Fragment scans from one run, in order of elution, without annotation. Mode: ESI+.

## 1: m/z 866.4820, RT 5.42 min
M/Z = 863.9284,866.4811
relative abundance = 6,999

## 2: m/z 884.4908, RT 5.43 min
M/Z = 86.0966,145.0460,147.0437,163.0597,168.0643,199.1714,201.1205,271.0548,882.4766,884.4894
relative abundance = 97,110,130,124,89,94,79,230,332,999

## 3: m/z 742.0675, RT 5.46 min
M/Z = 183.1494,197.1276,211.1440,300.1188,371.1554,425.2388,472.2868,473.2880,704.3710,742.0649
relative abundance = 83,102,92,147,86,135,999,284,146,212

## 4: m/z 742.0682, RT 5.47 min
M/Z = 129.1017,169.1342,197.1278,203.0650,300.1183,425.2388,454.1913,472.2872,473.2896,742.0655
relative abundance = 105,126,92,126,154,101,89,999,252,147

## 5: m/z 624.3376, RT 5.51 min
M/Z = 120.0803,129.1013,166.0855,185.1637,207.1113,253.1177,326.1721,540.0045,570.3188,622.0273
relative abundance = 112,104,222,161,93,194,99,165,84,999

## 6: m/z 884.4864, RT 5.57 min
M/Z = 109.0986,116.1045,129.0524,147.0626,253.1908,380.3241,398.3351,870.5065,882.4702,884.4844
relative abundance = 84,72,87,61,78,116,150,412,600,999

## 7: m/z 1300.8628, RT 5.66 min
M/Z = 110.0711,130.0677,159.0850,183.1489,284.1274,1238.8326,1239.1699,1240.1719,1295.5118,1300.8641
relative abundance = 323,417,313,317,507,463,501,265,282,999

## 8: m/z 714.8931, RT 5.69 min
M/Z = 129.1028,157.0949,197.1263,203.0652,300.1216,371.1555,425.2400,552.8276,553.3297,553.8312
relative abundance = 99,95,103,123,101,94,98,999,586,232

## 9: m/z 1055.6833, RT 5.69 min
M/Z = 110.0713,159.0932,181.1075,318.1464,377.1553,378.1583,448.1926,563.2167,1051.4288,1055.6915
relative abundance = 517,307,284,320,648,208,248,715,240,999

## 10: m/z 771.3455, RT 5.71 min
M/Z = 159.0911,170.0593,171.0936,209.0923,215.0819,314.1484,316.1652,360.1546,361.1578,395.1711
relative abundance = 700,268,190,183,371,425,180,999,182,448

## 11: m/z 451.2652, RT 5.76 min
M/Z = 85.0285,129.0540,157.1007,253.1948,271.2056,396.3255,414.3364,415.3398,416.3423
relative abundance = 49,71,70,160,90,126,999,318,47

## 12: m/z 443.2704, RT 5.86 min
M/Z = 398.3418,399.3446,400.3475
relative abundance = 999,268,49

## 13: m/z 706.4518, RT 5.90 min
M/Z = 704.4345,706.4507
relative abundance = 16,999

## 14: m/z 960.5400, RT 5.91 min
M/Z = 399.3245,413.3042,414.3053,560.3927,575.3530,706.4506,707.4502,852.5086,853.5106,867.4715
relative abundance = 233,571,247,363,240,514,329,999,502,271

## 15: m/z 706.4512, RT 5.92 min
M/Z = 136.0789,704.4331,706.4509
relative abundance = 5,19,999

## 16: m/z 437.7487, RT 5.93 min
M/Z = 85.0290,98.0974,111.0448,129.0547,398.3409,399.3444,400.3516,437.7478
relative abundance = 43,119,47,67,999,394,63,88

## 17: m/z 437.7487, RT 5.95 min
M/Z = 85.0297,98.0978,123.0437,129.0548,366.3170,380.3265,398.3414,399.3445,400.3471,437.7520
relative abundance = 122,153,64,127,61,59,999,270,90,101

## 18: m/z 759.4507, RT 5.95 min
M/Z = 169.0961,173.1273,187.1437,215.1389,245.1861,252.1325,270.1439,381.3114,383.2302,514.3220
relative abundance = 638,869,434,457,560,989,999,388,303,586

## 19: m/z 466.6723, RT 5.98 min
M/Z = 121.0641,130.0508,152.0684,162.0216,179.0544,191.0824,201.0529,210.0679,313.0863,323.0957
relative abundance = 999,304,309,352,284,237,255,390,523,239

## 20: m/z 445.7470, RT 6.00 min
M/Z = 85.0287,127.0374,129.0548,398.3408,399.3447,400.3473,445.7464
relative abundance = 111,60,64,999,490,49,253

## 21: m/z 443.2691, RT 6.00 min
M/Z = 85.0282,111.0440,127.0381,129.0533,398.3419,399.3440,400.3470
relative abundance = 58,43,55,56,999,368,64

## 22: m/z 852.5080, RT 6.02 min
M/Z = 120.0800,129.1024,145.0496,199.0505,221.1028,227.1734,308.0928,500.2809,850.4919,852.5077
relative abundance = 10,11,11,7,9,7,8,8,58,999

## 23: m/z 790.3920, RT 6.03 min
M/Z = 110.0711,120.0795,173.1280,217.1332,245.1292,338.1831,344.1925,509.2698,658.8178,790.3873
relative abundance = 609,384,428,999,771,441,619,856,324,721

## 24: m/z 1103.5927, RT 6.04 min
M/Z = 131.0572,145.0507,149.0345,163.0549,169.1340,186.0733,197.1232,241.1187,425.2408,1103.5906
relative abundance = 216,192,210,207,201,184,189,187,198,999

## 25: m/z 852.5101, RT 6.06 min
M/Z = 110.0751,129.1013,136.0779,227.1197,263.1406,272.1583,321.1717,850.4934,850.8145,852.5076
relative abundance = 18,12,18,14,13,13,12,146,13,999

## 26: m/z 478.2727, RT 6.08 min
M/Z = 85.0279,111.0434,129.0548,380.3301,398.3427,399.3438,400.3471
relative abundance = 86,99,179,67,999,353,54

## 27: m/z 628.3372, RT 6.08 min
M/Z = 120.0810,129.1019,173.1287,201.1236,217.1321,219.1474,245.1284,247.1431,344.1959,491.2690
relative abundance = 345,678,780,362,614,512,999,422,641,437

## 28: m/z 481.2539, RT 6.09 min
M/Z = 111.0441,120.0807,129.0538,255.0488,380.3302,398.3416,399.3445,400.3474,458.7532,481.2491
relative abundance = 81,74,152,84,97,999,412,74,77,100

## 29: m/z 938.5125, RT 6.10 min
M/Z = 189.0767,380.3309,398.3411,894.5189,895.5217,896.5251,938.5118
relative abundance = 9,6,5,73,40,13,999

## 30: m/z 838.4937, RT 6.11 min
M/Z = 145.0541,163.0592,173.1381,215.1407,233.1519,269.1950,297.1845,315.1948,325.1154,838.4916
relative abundance = 12,28,11,12,25,13,13,20,21,999

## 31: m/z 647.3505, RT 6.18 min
M/Z = 84.0826,120.0821,129.1001,136.0744,166.0866,199.1075,217.1319,245.1290,585.8009,586.3118
relative abundance = 519,999,757,337,509,335,709,654,445,353

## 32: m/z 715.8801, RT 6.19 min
M/Z = 120.0794,129.1023,229.1204,230.1186,241.0803,258.1104,276.1301,326.1740,372.1869,697.3554
relative abundance = 999,414,935,361,395,430,412,465,363,402

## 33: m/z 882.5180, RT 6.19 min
M/Z = 116.0684,129.0545,132.1041,136.0744,147.0659,157.1008,201.1234,281.1833,650.0155,882.5212
relative abundance = 151,140,146,129,149,148,143,119,118,999

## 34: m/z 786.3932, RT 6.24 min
M/Z = 120.0798,129.1009,166.0877,173.1273,201.1236,217.1329,245.1281,265.1526,344.1957,509.2753
relative abundance = 169,210,173,885,269,725,999,407,349,426

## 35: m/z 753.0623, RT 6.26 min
M/Z = 120.0805,129.1003,136.0742,166.0865,193.0963,217.1334,245.1289,265.1526,744.3730,744.8795
relative abundance = 827,538,364,500,531,999,835,614,846,371

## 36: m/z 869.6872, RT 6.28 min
M/Z = 86.0947,116.0733,129.1033,136.0771,217.1348,227.1005,271.1555,275.1415,358.1559,738.3403
relative abundance = 714,747,659,999,489,462,455,462,578,448

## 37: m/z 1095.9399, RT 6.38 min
M/Z = 120.0826,229.1204,276.1320,405.1748,522.2603,584.3358,821.9531,822.4553,822.9598,1008.5652
relative abundance = 297,506,281,356,289,238,999,831,412,253

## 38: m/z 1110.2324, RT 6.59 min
M/Z = 86.0980,116.0703,120.0793,130.0612,136.0735,143.1192,171.1106,187.1461,229.1540,1105.5167
relative abundance = 282,999,184,133,271,208,124,307,435,143

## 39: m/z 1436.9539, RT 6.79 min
M/Z = 86.0963,116.0694,136.0777,227.1757,229.1564,518.2014,1398.2467,1398.9072,1431.1843,1436.9569
relative abundance = 614,702,303,256,600,300,268,312,283,999

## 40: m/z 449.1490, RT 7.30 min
M/Z = 136.0737,151.0130,163.0127,227.0417,266.1623,331.2370,337.0224,356.0425,393.0880,395.0782
relative abundance = 159,154,136,148,114,120,999,143,713,129

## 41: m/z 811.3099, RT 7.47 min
M/Z = 409.1623,425.1361,426.1393,427.1362
relative abundance = 44,999,243,110

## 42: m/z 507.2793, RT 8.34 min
M/Z = 105.0680,124.9991,162.0196,163.0249,177.0400,184.0728,185.0772,193.1146,205.1445,308.0866
relative abundance = 90,165,165,100,88,999,156,95,97,147

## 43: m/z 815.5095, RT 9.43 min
M/Z = 147.1159,223.1071,263.1478,336.0894,410.3198,470.1817,483.4410,729.7880,812.5567,815.5107
relative abundance = 55,54,61,62,59,65,56,59,59,999

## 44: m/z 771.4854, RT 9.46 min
M/Z = 97.1004,121.0689,132.0538,163.1129,175.1217,179.1095,184.0743,319.0795,714.9688,771.4853
relative abundance = 47,43,41,44,54,52,64,43,47,999

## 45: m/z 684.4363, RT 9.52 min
M/Z = 169.0835,199.0871,231.0892,437.7530,500.8641,540.0035,620.7332,622.0251,623.0340,684.4357
relative abundance = 69,65,80,61,64,61,61,613,64,999

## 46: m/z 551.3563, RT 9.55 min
M/Z = 111.0422,117.9605,146.0375,164.9236,171.0631,187.0947,257.9423,465.2458,466.2607,551.3552
relative abundance = 66,56,48,51,44,54,45,44,59,999

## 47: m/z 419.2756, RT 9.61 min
M/Z = 98.9766,127.0376,145.8764,171.0612,172.0594,175.0218,253.1869,289.8241,293.1379,419.2755
relative abundance = 65,35,36,48,38,35,37,38,133,999

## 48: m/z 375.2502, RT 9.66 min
M/Z = 98.9964,127.0390,159.0024,163.0444,167.9606,174.0735,181.8770,212.9698,250.1116,375.2504
relative abundance = 72,82,75,76,76,75,82,76,88,999

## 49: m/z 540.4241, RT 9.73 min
M/Z = 102.0913,123.1155,124.1207,283.2625,284.2658,340.3204,341.3213,342.3214,366.3321,540.4260
relative abundance = 63,168,58,421,116,999,332,74,88,318

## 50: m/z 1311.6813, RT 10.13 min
M/Z = 162.0754,261.0389,552.4979,553.5015,554.5051,598.1371,760.1821,1149.6344,1150.6283,1311.6750
relative abundance = 129,249,999,397,93,318,142,118,104,174

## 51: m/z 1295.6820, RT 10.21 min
M/Z = 162.0741,261.0391,536.5005,537.5088,538.5075,598.1419,760.1859,1133.6219,1134.6346,1295.6809
relative abundance = 179,204,999,243,143,262,162,133,141,137

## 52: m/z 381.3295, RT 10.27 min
M/Z = 97.0163,103.0109,111.0375,114.0199,127.0322,129.0469,145.0420,363.3188,364.3254,381.3284
relative abundance = 104,104,215,127,204,195,276,174,148,999

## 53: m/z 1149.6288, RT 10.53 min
M/Z = 162.0759,261.0391,262.0469,262.2565,552.4974,553.5030,554.5022,598.1403,599.1483,1149.6221
relative abundance = 240,145,50,50,999,412,141,101,51,148

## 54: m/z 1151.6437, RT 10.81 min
M/Z = 162.0775,261.0367,262.0396,300.2905,554.5163,555.5180,598.1389,599.1424,795.0183,1151.6511
relative abundance = 164,163,87,118,999,274,277,104,75,176

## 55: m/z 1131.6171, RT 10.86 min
M/Z = 162.0758,261.0370,262.2532,516.4756,517.4783,534.4875,535.4910,536.4955,598.1323,1131.6128
relative abundance = 266,294,301,567,340,999,517,165,312,272

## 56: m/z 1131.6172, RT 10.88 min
M/Z = 162.0765,261.0377,262.2515,516.4760,517.4769,534.4876,535.4909,598.1362,952.5349,1131.6195
relative abundance = 265,584,497,403,305,999,326,235,155,350

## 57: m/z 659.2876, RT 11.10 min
M/Z = 109.0252,151.0242,165.1123,189.8843,218.9684,221.0446,583.2520,638.3174,640.3083,659.2879
relative abundance = 44,36,40,34,39,36,54,52,35,999

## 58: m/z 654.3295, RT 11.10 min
M/Z = 138.0546,337.0193,393.0844,394.0942,525.1773,526.1818,581.2434,582.2472,637.3058,638.3043
relative abundance = 102,214,322,88,293,165,999,469,719,236

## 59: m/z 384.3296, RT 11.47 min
M/Z = 107.0516,123.1210,140.9950,174.0658,201.8630,225.9765,230.0808,264.9962,382.3346,384.3303
relative abundance = 174,90,76,78,85,75,90,75,103,999

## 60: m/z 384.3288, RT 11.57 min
M/Z = 103.0572,109.0979,135.1287,209.8646,226.0389,324.3326,326.1578,345.3415,382.3440,384.3284
relative abundance = 90,77,102,86,90,75,75,90,128,999

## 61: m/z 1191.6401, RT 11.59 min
M/Z = 126.0628,138.0557,186.0768,204.0844,205.0967,245.2332,552.4976,553.5002,554.5054,640.1548
relative abundance = 51,55,111,285,91,46,999,579,138,48

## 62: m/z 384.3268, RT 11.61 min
M/Z = 85.0512,130.0416,149.1339,206.9453,215.0172,217.0981,295.9111,344.3408,382.3269,384.3264
relative abundance = 89,89,63,83,99,63,70,81,87,999

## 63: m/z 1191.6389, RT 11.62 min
M/Z = 133.1091,138.0542,144.0679,168.0645,186.0771,204.0860,534.4893,552.4994,553.5025,554.5070
relative abundance = 45,63,45,47,40,155,49,999,389,122

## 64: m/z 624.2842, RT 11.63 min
M/Z = 331.9523,477.9916,540.0059,541.0106,622.0285
relative abundance = 42,83,147,48,999

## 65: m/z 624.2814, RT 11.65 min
M/Z = 290.9274,393.9673,413.9791,477.9897,540.0057,541.0069,558.0139,622.0281
relative abundance = 41,43,45,91,151,44,90,999

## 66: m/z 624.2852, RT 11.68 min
M/Z = 393.9669,455.9871,475.9938,477.9896,540.0046,558.0166,622.0292
relative abundance = 44,44,42,58,157,48,999

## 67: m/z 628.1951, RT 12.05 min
M/Z = 223.0635,266.9974,281.0511,285.0078,299.0617,341.0159,355.0693,356.0685,359.0258,429.0888
relative abundance = 517,230,250,238,421,255,999,258,211,195

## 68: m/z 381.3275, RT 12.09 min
M/Z = 95.0036,111.0390,129.0468,132.0492,145.0434,155.0854,167.0907,187.0890,363.3194,381.3295
relative abundance = 262,337,369,411,454,294,272,278,443,999

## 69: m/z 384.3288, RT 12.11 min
M/Z = 97.0475,111.0449,132.1109,170.0595,203.0515,215.0232,234.1580,235.0930,382.3321,384.3284
relative abundance = 59,49,49,50,133,53,56,56,79,999

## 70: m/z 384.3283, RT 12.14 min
M/Z = 125.0744,186.8687,187.1488,203.0538,290.8539,295.9147,351.3011,364.3090,382.3351,384.3273
relative abundance = 67,41,43,70,46,47,54,58,74,999

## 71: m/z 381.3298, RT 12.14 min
M/Z = 95.0055,105.0693,122.0597,132.0461,203.0500,234.1640,264.0579,270.0757,363.3120,381.3248
relative abundance = 228,248,233,295,419,342,290,259,233,999

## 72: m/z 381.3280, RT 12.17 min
M/Z = 85.0571,111.0351,127.0322,129.0450,145.0405,145.0610,203.0582,211.1369,375.9579,381.3297
relative abundance = 391,764,478,712,469,504,478,408,408,999

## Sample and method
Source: Solanum tuberosum
Mass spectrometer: maXis Impact
Study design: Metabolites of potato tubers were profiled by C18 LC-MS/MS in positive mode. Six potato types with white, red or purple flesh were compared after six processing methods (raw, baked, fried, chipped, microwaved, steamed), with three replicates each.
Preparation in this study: Potato samples processed by six cooking methods, extracted, 5 ul injected on C18 reversed-phase UHPLC, Bruker maXis Impact, positive-mode LC-MS/MS.
Run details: strain: Russet Burbank; method: C18 reversed-phase, positive polarity, maXis Impact; material: potato tuber; flesh color: White; treatment: Microwaved
Study: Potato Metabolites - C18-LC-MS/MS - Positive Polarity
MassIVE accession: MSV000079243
